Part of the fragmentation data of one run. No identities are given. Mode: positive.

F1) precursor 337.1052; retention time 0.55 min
++++ [50-100%] at m/z 337.1067.
++ [5-20%] at m/z 319.9186	124.0611	276.1064	163.0737	227.1039	215.0227	194.0455	203.0723	210.0502	133.9747	232.9270	324.0905	313.2036	104.0518	173.0929	327.9174	238.0807	197.0461	335.1667	134.1469	225.0340.

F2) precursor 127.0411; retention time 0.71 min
++++ [50-100%] at m/z 127.0386.
+++ [20-50%] at m/z 84.9598.
++ [5-20%] at m/z 102.9714	124.0277	114.0422.
+ [0-5%] at m/z 90.9477	97.9941.

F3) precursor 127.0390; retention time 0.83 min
++++ [50-100%] at m/z 127.0388	84.9587.
++ [5-20%] at m/z 120.9789	93.0249	86.0988	108.0473	102.9732	117.0298	105.0362	82.0125	86.9593.

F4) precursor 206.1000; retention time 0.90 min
++++ [50-100%] at m/z 188.0715.
+++ [20-50%] at m/z 146.0602	189.0728.
++ [5-20%] at m/z 144.0801	118.0629	132.0820	147.0648	159.0925	117.0676.

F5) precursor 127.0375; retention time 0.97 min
++++ [50-100%] at m/z 127.0384	84.9609.
++ [5-20%] at m/z 102.9684	97.0291	125.0278	120.9542	100.9851.

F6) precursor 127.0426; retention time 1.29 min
++++ [50-100%] at m/z 127.0388	84.9593.
+++ [20-50%] at m/z 102.9695.
++ [5-20%] at m/z 120.9810	85.0354	109.0300.
+ [0-5%] at m/z 82.0641	97.9812	116.9345.

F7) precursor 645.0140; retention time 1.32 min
++++ [50-100%] at m/z 645.0089.
+++ [20-50%] at m/z 467.1300	446.9788	459.9714	499.5347	140.0684	247.0502	515.9832	580.5852	537.6302	337.8871	445.1306	596.4260	611.8865	578.0265	590.8563	508.5100	530.8248	337.1165	375.2968	420.3268	514.5647.

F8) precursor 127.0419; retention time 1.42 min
++++ [50-100%] at m/z 84.9597	127.0396.
++ [5-20%] at m/z 102.9682	120.9784	112.0467	108.0423.
+ [0-5%] at m/z 82.0566	84.0437	103.9741	116.0027.

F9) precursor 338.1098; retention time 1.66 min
++++ [50-100%] at m/z 338.1084.
++ [5-20%] at m/z 283.0302	201.0031	270.0270	299.9046	316.0089	188.9890	327.9044	202.0196	315.9133	226.9091	230.0377	289.1474	321.0419	321.1905	277.2241	331.2208	192.0252	257.0308	285.7437	335.2017	162.0506.

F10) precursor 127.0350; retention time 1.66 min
++++ [50-100%] at m/z 84.9581.
+++ [20-50%] at m/z 102.9707.
++ [5-20%] at m/z 85.9600	109.0515	81.0317	84.9944.

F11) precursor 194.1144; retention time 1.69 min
++++ [50-100%] at m/z 135.0439	170.9768	184.0341.
+++ [20-50%] at m/z 159.9787	179.7983	135.0194	152.9482	162.0594	192.1389	107.9611	151.0706	165.0065	190.9621	173.0434.

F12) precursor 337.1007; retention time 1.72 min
++++ [50-100%] at m/z 269.1155	179.0022	205.1406	261.0196	301.9721	333.1609	219.0597	226.9195	260.8764	130.0677	258.0598	292.8716	331.2156	160.0796	252.1697	272.0980	290.0364	214.9108	241.1064.
+++ [20-50%] at m/z 95.0143	196.1224	294.0840.

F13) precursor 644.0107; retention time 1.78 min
++++ [50-100%] at m/z 644.0099.
++ [5-20%] at m/z 456.3012	479.4070	372.4454	433.2294	351.8808	505.9195	509.4293	532.3551	592.7280	284.8283	373.9633	517.8659	559.8290	322.8462	356.3163	398.0067	488.0241	335.9034	600.5093	365.3004	210.8939.

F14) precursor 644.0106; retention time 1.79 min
++++ [50-100%] at m/z 644.0097.
++ [5-20%] at m/z 594.8890	444.3251	411.2899	509.0422	340.1333	529.6011	573.5697	497.8575	533.6534	595.1608	133.0538	461.2416	518.6561	458.5508	489.9107	492.0271	181.0600	506.2549	506.9562	629.2733	192.9086.

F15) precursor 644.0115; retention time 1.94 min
++++ [50-100%] at m/z 644.0115.
++ [5-20%] at m/z 183.0309	462.8771	427.9418	570.9438	422.1123	476.4752	518.5291	537.0231	351.8897	380.9769	543.8848	208.0234	494.9447	324.9910	370.9192	480.9801	399.1665	487.4535	566.1240	313.7695	464.2583.

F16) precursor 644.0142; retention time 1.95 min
++++ [50-100%] at m/z 644.0114.
++ [5-20%] at m/z 544.9389	389.6683	467.8386	515.2141	453.3874	512.2915	607.1688	529.9396	190.9693	363.0006	506.9712	410.0064	538.1151	253.0525	241.1680	582.2283	256.9521	434.1479	544.0268	627.7136.
+ [0-5%] at m/z 585.9456.

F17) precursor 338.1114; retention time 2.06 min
++++ [50-100%] at m/z 338.1076.
+++ [20-50%] at m/z 237.2737.
++ [5-20%] at m/z 170.9995	274.1032	182.0454	331.2212	184.9488	308.9247	210.9780	274.8862	314.9819	158.9962	126.0518	200.9510	250.0449	264.0444	212.9960	130.0841	330.2004	301.9737	211.1753	257.9830.

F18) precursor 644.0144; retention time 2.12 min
++++ [50-100%] at m/z 644.0131.
++ [5-20%] at m/z 500.1636	518.4271	641.8022	565.0348	566.7422	595.4051	448.0298	394.8849	480.0901	180.0015	370.8833	575.5001	561.4971	302.8745	500.9711	534.1005	546.9212	156.0708	380.9186	516.2115	521.1776.

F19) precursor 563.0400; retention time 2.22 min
++++ [50-100%] at m/z 293.0150.
++ [5-20%] at m/z 271.0410	294.0195	156.0164	295.0146	311.0254	363.0107	363.9837	378.2634	490.4389	397.0557	519.3797	264.9217	339.2234	345.0045	311.0031	192.1759	290.0248	451.3524.
+ [0-5%] at m/z 391.6590	265.0873	374.9373.

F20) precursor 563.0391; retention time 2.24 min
++++ [50-100%] at m/z 293.0136.
++ [5-20%] at m/z 295.0107	294.0167	271.0256.
+ [0-5%] at m/z 311.0233.

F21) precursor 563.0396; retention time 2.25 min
++++ [50-100%] at m/z 293.0144.
+++ [20-50%] at m/z 294.0174.
++ [5-20%] at m/z 290.0118	271.0284	156.0151	344.9955	363.0108	295.0079	273.0381	311.0235	409.0544	508.4495	411.1339	530.9225	416.8962	248.9009	514.1447	452.4898	461.0872	505.9641	530.0557	459.2796.

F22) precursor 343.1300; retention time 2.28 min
++++ [50-100%] at m/z 343.1323.
++ [5-20%] at m/z 163.0737	325.1250	81.0714	192.9844	271.0904	295.9838	105.0331	221.8101	107.0911	147.0745.
+ [0-5%] at m/z 301.0530	86.0973	321.0066	106.0523	213.0581	295.1316	308.9838	263.1066	176.0491	235.0506	336.1623.

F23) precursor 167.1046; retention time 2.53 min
++++ [50-100%] at m/z 84.9592.
+++ [20-50%] at m/z 143.9968	162.0074	125.9854.
++ [5-20%] at m/z 167.1033	124.0910	102.9694	124.0737	151.0154	120.9759	142.9676.

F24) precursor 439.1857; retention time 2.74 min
++++ [50-100%] at m/z 439.1913	147.0460	292.2024	204.1018.
+++ [20-50%] at m/z 201.0558	323.0963	324.1004	148.0524	205.1046	422.1622	293.2012	256.0623.
++ [5-20%] at m/z 285.0608	329.3582	276.1870	257.0485	218.0808	373.9644	223.1561	296.1173	201.8990	310.1614.

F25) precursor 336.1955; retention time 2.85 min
++++ [50-100%] at m/z 233.1734	328.9318	331.2226.
+++ [20-50%] at m/z 99.9856	204.8867	228.0347	332.2336	291.1762	182.9657	276.0673	223.0665	234.1727	279.0850	98.9739	120.0685	280.9464	303.7258	318.1108.
++ [5-20%] at m/z 172.0283	300.9537	303.9906	263.1157.

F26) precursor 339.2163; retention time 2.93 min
++++ [50-100%] at m/z 337.1060.
+++ [20-50%] at m/z 339.2160.
++ [5-20%] at m/z 337.0719	110.0720	214.0065	303.9818	303.0533	269.1742	111.0466	331.2121	301.0628	222.9641	256.9424	312.9447	337.1704	241.0488	95.0896	164.0685	232.1353	271.0989	207.1230	261.0542.

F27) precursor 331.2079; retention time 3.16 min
++++ [50-100%] at m/z 331.2112.
++ [5-20%] at m/z 329.1920	302.9432	249.0960	186.9277	325.8331	259.1123	281.0654	287.1389	190.0840	303.8407	211.1054	229.0066	311.2979	84.0426	228.1398.
+ [0-5%] at m/z 257.9170	265.0172	282.0044	306.8543	264.9533	139.1479.

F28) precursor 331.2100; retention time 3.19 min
++++ [50-100%] at m/z 331.2078.
++ [5-20%] at m/z 329.1814	149.0627	107.0559	242.9559	251.0661	300.9380	158.0216	224.9317	180.9568	303.1916	139.0778	148.8903	199.1206	286.1132	152.9931	298.0183	201.0855	202.9200	221.0948	317.9807	308.9961.

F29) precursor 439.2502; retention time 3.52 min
++++ [50-100%] at m/z 177.0567.
+++ [20-50%] at m/z 265.1534	145.0304.
++ [5-20%] at m/z 303.1706	250.1574	417.0118	343.1711	201.0503	409.1512	291.1641	376.0070	241.0152	286.1793	432.7001	375.8938	286.1433	291.1406	255.0952	277.9090	268.1596	369.9798	247.1423.

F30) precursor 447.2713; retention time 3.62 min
++++ [50-100%] at m/z 447.2730.
++ [5-20%] at m/z 382.8491	342.1456	361.1624	328.0699	297.9451	234.9287	394.0132	410.2518	238.1355	157.0990	311.9328	313.2558	168.9711	371.2655	402.1039	338.2491	153.0882	297.0676	445.2274	117.9581	284.7891.

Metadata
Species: Homo sapiens
Acquired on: impact
Preparation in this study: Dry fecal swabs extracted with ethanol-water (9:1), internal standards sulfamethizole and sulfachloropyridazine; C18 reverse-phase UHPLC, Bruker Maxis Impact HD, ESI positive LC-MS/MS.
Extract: ethanol-water (9:1)
Time: day 0
Method: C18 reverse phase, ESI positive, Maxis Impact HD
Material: feces
Clinical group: healthy
Data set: Malawi Legume Study
Tags: Stool, metabolomics
